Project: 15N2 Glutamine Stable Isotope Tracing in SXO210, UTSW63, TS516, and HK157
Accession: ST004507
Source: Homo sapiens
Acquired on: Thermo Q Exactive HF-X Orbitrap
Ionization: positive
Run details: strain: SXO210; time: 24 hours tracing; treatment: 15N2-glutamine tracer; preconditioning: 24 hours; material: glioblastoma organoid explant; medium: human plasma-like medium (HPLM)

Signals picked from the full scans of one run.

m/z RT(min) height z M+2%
290.268 8.10 8.5e4 - -
382.043 8.10 8.1e4 - -
141.065 8.10 5.7e4 - -
99.055 8.12 2.9e5 - -
79.990 8.12 2.5e5 - -
86.060 8.12 2.3e5 - -
165.050 8.12 1.4e5 - -
310.200 8.12 8.4e4 - -
213.122 8.12 6.5e4 - -
587.246 8.12 5.2e4 - -
380.867 8.12 5.1e4 - -
173.092 8.12 4.5e4 - -
83.074 8.12 3.2e4 - -
203.113 8.14 3.0e5 - -
210.133 8.14 1.9e5 - -
148.096 8.14 1.0e5 - -
199.038 8.14 1.0e5 - -
225.042 8.14 7.6e4 - -
114.067 8.14 7.3e4 - -
170.096 8.14 6.0e4 - -
383.216 8.16 1.1e5 - -
204.994 8.16 8.9e4 - -
207.123 8.16 8.0e4 - -
118.110 8.16 4.8e4 - -
125.090 8.16 4.6e4 - -
131.117 8.18 2.5e5 - -
155.042 8.18 1.7e5 - -
224.127 8.18 6.5e4 - -
82.052 8.18 6.4e4 - -
204.989 8.18 4.0e4 - -
500.888 8.18 3.5e4 - -
87.055 8.20 2.5e5 - -
117.065 8.20 1.5e5 - -
122.056 8.20 1.3e5 - -
405.198 8.20 8.6e4 - -
159.112 8.20 7.7e4 - -
322.076 8.20 7.4e4 - -
314.146 8.20 7.0e4 - -
213.093 8.20 4.3e4 - -
224.062 8.20 3.9e4 - -
